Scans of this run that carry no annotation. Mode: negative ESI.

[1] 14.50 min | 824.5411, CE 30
Mz = [96.9688, 140.0112, 267.2335, 279.1935, 279.2329, 280.2381, 281.2485, 283.2646, 284.2679, 462.2991, 480.3117, 742.5402, 743.5402]
y = [2, 3, 2, 4, 100, 4, 3, 33, 2, 2, 6, 24, 4]

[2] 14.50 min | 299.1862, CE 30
Mz = [57.0346, 59.0138, 60.8930, 87.0088, 217.0036, 218.0079, 299.1895]
y = [31, 76, 33, 60, 74, 26, 100]

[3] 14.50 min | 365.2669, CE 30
Mz = [59.0139, 156.0259, 283.2640, 365.2664]
y = [21, 16, 100, 27]

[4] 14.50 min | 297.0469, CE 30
Mz = [111.1353, 191.1081, 234.0185]
y = [100, 96, 99]

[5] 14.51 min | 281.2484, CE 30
Mz = [237.1859, 281.2484]
y = [1, 100]

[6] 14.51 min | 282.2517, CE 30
Mz = [180.8259, 191.1425, 196.0632, 282.2514]
y = [8, 7, 8, 100]

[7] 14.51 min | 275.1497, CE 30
Mz = [53.9046, 59.0139, 73.0296, 143.0711, 178.7801, 275.1523]
y = [27, 92, 31, 37, 30, 100]

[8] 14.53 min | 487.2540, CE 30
Mz = [59.0138, 124.8554, 270.9238]
y = [100, 36, 44]

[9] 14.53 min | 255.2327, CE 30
Mz = [87.0077, 255.2324]
y = [1, 100]

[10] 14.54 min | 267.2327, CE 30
Mz = [62.8055, 87.0093, 101.3413, 267.2327]
y = [8, 8, 7, 100]

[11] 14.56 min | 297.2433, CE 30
Mz = [102.0107, 297.2434]
y = [4, 100]

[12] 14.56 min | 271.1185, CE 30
Mz = [87.0085, 132.0894, 227.1273, 271.1216]
y = [40, 21, 33, 100]

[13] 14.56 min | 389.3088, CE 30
Mz = [59.0138, 75.5547, 87.0090, 91.0831, 102.3260, 120.7759]
y = [100, 4, 7, 4, 4, 4]

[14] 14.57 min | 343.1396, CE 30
Mz = [59.0139, 67.0713, 76.8716, 87.0088, 253.1690, 343.1360]
y = [100, 29, 38, 56, 29, 51]

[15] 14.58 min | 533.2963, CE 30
Mz = [59.0138, 113.0624, 435.7651]
y = [100, 46, 44]

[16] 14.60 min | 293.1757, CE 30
Mz = [193.1597, 249.1853, 285.0995, 293.1782]
y = [100, 46, 33, 79]

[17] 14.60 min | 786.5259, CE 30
Mz = [281.2486, 282.2516, 403.2612, 522.3204, 754.5413]
y = [100, 4, 3, 4, 3]

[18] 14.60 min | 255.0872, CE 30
Mz = [134.9093, 255.0886]
y = [64, 100]

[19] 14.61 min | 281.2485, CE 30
Mz = [281.1411, 281.1827, 281.2486, 281.3303]
y = [1, 1, 100, 1]

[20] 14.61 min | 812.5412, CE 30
Mz = [269.2486, 281.2485, 282.2534, 466.2957, 730.5371, 731.5429]
y = [35, 100, 5, 6, 27, 3]

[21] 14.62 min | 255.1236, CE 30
Mz = [87.0085]
y = [100]

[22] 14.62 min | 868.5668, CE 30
Mz = [140.0525, 168.0430, 169.0463, 275.3113, 281.2484, 282.2490, 512.2808, 522.3246, 754.5441, 786.5633, 787.5730, 791.6270, 793.6417, 794.6420]
y = [4, 24, 7, 4, 100, 5, 5, 6, 4, 36, 5, 5, 24, 22]

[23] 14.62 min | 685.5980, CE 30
Mz = [77.6697, 99.4811, 100.3737, 145.4989, 157.1429, 158.9759, 194.2900, 249.5629, 251.1249]
y = [90, 92, 99, 95, 93, 98, 84, 90, 100]

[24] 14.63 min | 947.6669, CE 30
Mz = [141.0168, 157.9333, 162.9890, 168.0434, 260.2878, 791.6212, 867.0623]
y = [100, 12, 9, 21, 13, 59, 11]

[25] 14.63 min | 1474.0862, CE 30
Mz = [267.2332, 279.2349, 281.2498, 283.2622, 455.3957, 519.5756, 730.5492, 742.5426, 1315.8500]
y = [36, 73, 100, 27, 24, 27, 29, 49, 26]

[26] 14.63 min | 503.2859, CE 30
Mz = [57.0344, 59.0139, 87.0080, 100.9339]
y = [35, 100, 40, 37]

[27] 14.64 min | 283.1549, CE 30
Mz = [282.2548, 283.1562, 283.1950, 283.2642]
y = [1, 1, 2, 100]

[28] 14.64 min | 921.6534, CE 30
Mz = [121.0295, 135.1111, 154.0278, 298.0681, 921.6540]
y = [4, 4, 5, 5, 100]

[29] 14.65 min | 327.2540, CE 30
Mz = [50.9763, 59.0139, 113.0605, 309.2447, 327.2562]
y = [17, 66, 37, 42, 100]

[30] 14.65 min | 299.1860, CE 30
Mz = [59.0140, 87.0088, 203.2530, 217.0042, 246.9272, 299.1891]
y = [66, 64, 26, 38, 25, 100]

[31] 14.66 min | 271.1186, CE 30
Mz = [59.0139, 73.0298, 87.0091, 125.0608, 183.1041, 271.1218]
y = [45, 21, 57, 23, 26, 100]

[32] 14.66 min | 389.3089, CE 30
Mz = [58.9005, 59.0138, 87.0088, 288.7570]
y = [4, 100, 9, 5]

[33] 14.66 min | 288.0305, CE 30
Mz = [59.0138, 185.9632, 203.9726, 227.9734, 228.9803]
y = [100, 7, 11, 15, 4]

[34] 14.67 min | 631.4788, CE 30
Mz = [77.9853, 84.0253, 107.1196, 182.7807, 189.0048, 240.9958, 281.9063, 351.7924, 383.6685, 404.8179, 491.6620, 530.2947, 627.9991, 628.1829]
y = [91, 89, 85, 81, 88, 84, 100, 90, 85, 94, 85, 82, 82, 94]

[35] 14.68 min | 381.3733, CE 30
Mz = [59.0141, 79.1086, 160.1250, 164.7933, 381.3785]
y = [3, 3, 3, 3, 100]

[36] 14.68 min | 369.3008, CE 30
Mz = [138.5776, 233.5694, 281.0212, 305.9143, 335.5247]
y = [82, 92, 77, 80, 100]

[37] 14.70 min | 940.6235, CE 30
Mz = [141.0168, 281.2493, 295.2670, 784.5921]
y = [100, 5, 3, 3]

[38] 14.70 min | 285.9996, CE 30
Mz = [59.0139, 91.9016]
y = [100, 24]

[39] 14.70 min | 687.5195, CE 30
Mz = [109.9572, 153.0129, 239.2022, 267.2328]
y = [11, 12, 24, 100]

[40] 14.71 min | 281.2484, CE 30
Mz = [237.1861, 281.2486]
y = [1, 100]

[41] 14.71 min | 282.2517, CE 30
Mz = [54.5256, 64.5202, 68.8575, 92.8123, 274.4524, 282.2519]
y = [7, 7, 7, 6, 8, 100]

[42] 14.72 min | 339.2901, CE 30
Mz = [164.9403, 339.2900]
y = [6, 100]

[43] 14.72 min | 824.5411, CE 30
Mz = [267.2326, 267.2660, 268.2377, 295.2643, 492.3088, 742.5433]
y = [100, 6, 5, 31, 5, 23]

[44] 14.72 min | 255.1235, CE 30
Mz = [211.1333, 255.1236]
y = [100, 84]

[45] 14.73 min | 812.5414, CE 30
Mz = [89.1239, 161.1412, 226.8632, 246.8616, 281.2486, 283.2681, 503.9056, 730.5531]
y = [21, 20, 20, 21, 100, 21, 22, 30]

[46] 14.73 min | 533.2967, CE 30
Mz = [59.0139, 97.0660, 99.0454, 113.0606, 188.2122, 198.9264, 267.2741]
y = [100, 52, 78, 46, 42, 37, 45]

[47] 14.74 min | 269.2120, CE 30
Mz = [59.0138, 269.2124]
y = [12, 100]

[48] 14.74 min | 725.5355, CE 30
Mz = [128.5767, 218.5553, 277.2172, 482.8661, 515.4661]
y = [24, 21, 100, 26, 25]

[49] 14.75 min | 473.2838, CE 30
Mz = [59.0139, 87.0087, 113.0609, 473.2827]
y = [40, 9, 10, 100]

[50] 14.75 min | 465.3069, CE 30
Mz = [59.0139, 113.0217, 173.9434, 405.2876]
y = [100, 24, 22, 33]

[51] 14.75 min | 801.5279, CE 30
Mz = [86.9420, 97.0748, 267.2340, 281.2489, 704.7996]
y = [37, 38, 100, 71, 39]

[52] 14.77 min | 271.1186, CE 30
Mz = [59.0138, 271.1190]
y = [52, 100]

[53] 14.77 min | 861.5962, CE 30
Mz = [168.0436, 281.2487, 282.2517, 283.2550, 284.2591, 295.2642, 296.2678, 297.2704, 298.2734, 521.3477, 522.3476, 785.5857, 786.5997, 787.5955]
y = [6, 71, 100, 45, 10, 40, 51, 27, 6, 6, 4, 5, 15, 39]

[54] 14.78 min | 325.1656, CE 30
Mz = [59.0136]
y = [100]

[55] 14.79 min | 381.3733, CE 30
Mz = [50.3772, 59.0142, 93.9413, 101.1908, 381.3777]
y = [2, 4, 3, 2, 100]

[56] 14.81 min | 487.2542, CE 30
Mz = [59.0139, 67.3036, 70.2634, 87.0088, 193.9619]
y = [100, 32, 33, 34, 31]

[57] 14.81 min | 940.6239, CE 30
Mz = [141.0168, 281.2489]
y = [100, 5]

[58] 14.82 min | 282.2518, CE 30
Mz = [75.3469, 114.2259, 121.5501, 282.2514]
y = [6, 7, 6, 100]

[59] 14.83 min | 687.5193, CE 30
Mz = [226.0285, 239.2017, 240.2067, 448.3172, 466.3314]
y = [2, 100, 5, 2, 12]

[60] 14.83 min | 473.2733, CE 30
Mz = [59.0138, 87.0087, 107.3630, 113.1668, 155.7528, 166.6784, 194.5108]
y = [100, 41, 21, 21, 24, 25, 24]

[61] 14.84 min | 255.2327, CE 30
Mz = [87.0087, 255.2324]
y = [1, 100]

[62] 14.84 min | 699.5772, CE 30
Mz = [74.7653, 113.2952, 128.0600, 140.0914, 264.7520]
y = [88, 99, 100, 92, 88]

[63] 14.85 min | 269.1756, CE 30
Mz = [72.9931, 269.1777]
y = [53, 100]

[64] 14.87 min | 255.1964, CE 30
Mz = [87.0085, 255.1974]
y = [11, 100]

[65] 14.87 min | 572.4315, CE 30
Mz = [61.9881, 74.0955, 233.1568, 247.0819, 427.2882, 572.4321]
y = [3, 2, 4, 2, 3, 100]

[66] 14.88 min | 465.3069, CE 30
Mz = [56.2869, 59.0137, 62.6450, 328.1420, 405.2864]
y = [17, 100, 16, 15, 39]

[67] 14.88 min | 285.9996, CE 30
Mz = [59.0138, 223.1733]
y = [100, 24]

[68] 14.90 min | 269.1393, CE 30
Mz = [72.9932, 269.1402]
y = [100, 72]

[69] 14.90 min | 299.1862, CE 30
Mz = [59.0140, 85.0296, 87.0089, 217.0037, 255.1572, 299.1885]
y = [94, 28, 35, 89, 30, 100]

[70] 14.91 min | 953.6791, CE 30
Mz = [114.0096, 281.2502, 684.0992, 953.6807]
y = [3, 5, 4, 100]

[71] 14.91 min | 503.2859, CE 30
Mz = [59.0139, 99.9813, 113.0614, 191.7852, 240.2292, 244.1010, 251.1203]
y = [100, 40, 38, 39, 36, 37, 38]

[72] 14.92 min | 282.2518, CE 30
Mz = [51.7148, 61.0684, 282.2521]
y = [6, 7, 100]

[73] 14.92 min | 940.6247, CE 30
Mz = [108.7097, 131.6510, 138.6203, 141.0169, 281.2477, 487.5085]
y = [6, 6, 7, 100, 17, 7]

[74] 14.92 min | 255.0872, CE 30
Mz = [167.1074]
y = [100]

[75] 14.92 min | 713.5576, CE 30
Mz = [206.0320, 228.2383, 253.2163, 265.2173, 266.2230, 279.2331, 281.2491, 434.3054, 452.3167, 466.3304]
y = [2, 3, 4, 81, 4, 100, 16, 5, 12, 8]

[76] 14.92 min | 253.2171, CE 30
Mz = [209.1541, 253.2169]
y = [69, 100]

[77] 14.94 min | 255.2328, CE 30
Mz = [87.0085, 255.2327]
y = [1, 100]

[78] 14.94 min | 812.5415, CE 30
Mz = [140.0124, 255.2327, 267.2337, 269.2481, 281.2086, 281.2487, 282.2527, 295.2653, 307.2645, 403.2611, 437.2343, 466.2975, 730.5452, 731.5461]
y = [3, 2, 3, 31, 4, 100, 7, 5, 30, 8, 2, 4, 21, 2]

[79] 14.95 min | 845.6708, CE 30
Mz = [131.0356, 133.1711, 147.0668, 168.0425, 269.2492, 281.2510, 295.2652, 655.5876, 772.5699, 785.6427]
y = [40, 15, 22, 92, 36, 30, 58, 100, 27, 40]

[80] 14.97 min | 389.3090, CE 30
Mz = [59.0138, 86.6629, 87.0088, 110.7212]
y = [100, 4, 6, 4]

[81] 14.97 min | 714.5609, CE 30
Mz = [265.2172, 266.2202, 279.2332, 448.3184, 466.3314]
y = [100, 5, 21, 3, 8]

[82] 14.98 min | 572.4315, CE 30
Mz = [61.9883, 78.9037, 155.0451, 311.9962, 312.3650, 373.7194, 409.0990, 572.4320]
y = [16, 13, 14, 17, 13, 17, 13, 100]

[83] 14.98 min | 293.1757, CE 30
Mz = [52.3610, 55.7775, 59.3344, 60.2333, 64.1035, 65.2845, 193.1598, 249.1868, 293.1787]
y = [39, 54, 41, 44, 37, 43, 100, 72, 84]

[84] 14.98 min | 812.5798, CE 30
Mz = [140.0128, 267.2345, 269.2480, 281.2090, 281.2486, 282.2541, 283.2632, 295.2634, 307.2643, 403.2623, 466.2958, 730.5398, 731.5462, 812.5804]
y = [2, 7, 28, 4, 100, 7, 3, 3, 12, 11, 3, 25, 4, 8]

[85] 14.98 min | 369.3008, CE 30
Mz = [50.8900, 59.0140, 61.6542, 64.8038, 196.3582, 369.2982]
y = [30, 68, 30, 30, 29, 100]

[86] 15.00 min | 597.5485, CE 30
Mz = [69.2256, 79.7974, 85.5240, 172.0915, 199.2827, 221.7942, 244.5141]
y = [92, 100, 94, 94, 95, 88, 87]

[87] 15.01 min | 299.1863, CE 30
Mz = [59.0139, 87.0088, 217.0012, 299.1894]
y = [100, 57, 50, 79]

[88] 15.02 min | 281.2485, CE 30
Mz = [91.5949, 281.2485]
y = [2, 100]

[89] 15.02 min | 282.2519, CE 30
Mz = [77.2989, 104.1554, 168.0495, 256.1445, 282.2522]
y = [7, 7, 7, 7, 100]

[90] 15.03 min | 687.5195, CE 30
Mz = [100.9336, 112.9828, 267.2336]
y = [100, 46, 76]

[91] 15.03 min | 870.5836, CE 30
Mz = [277.2186, 281.2485, 295.0725, 788.5844]
y = [12, 100, 11, 14]

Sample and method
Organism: Caenorhabditis elegans
Instrument: Thermo Orbitrap ID-X Tribrid
Preparation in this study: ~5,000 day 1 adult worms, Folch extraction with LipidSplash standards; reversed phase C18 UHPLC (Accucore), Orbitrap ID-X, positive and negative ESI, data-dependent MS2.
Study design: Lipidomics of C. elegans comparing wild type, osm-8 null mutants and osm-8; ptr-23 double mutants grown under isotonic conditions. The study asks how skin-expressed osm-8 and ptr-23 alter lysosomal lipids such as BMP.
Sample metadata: medium: NGM plates with OP50, 51 mM NaCl; method: negative mode lipidomics, C18; material: whole worms (day 1 adults); time: day 1 adult; genotype: osm-8(dr170) mutant
Data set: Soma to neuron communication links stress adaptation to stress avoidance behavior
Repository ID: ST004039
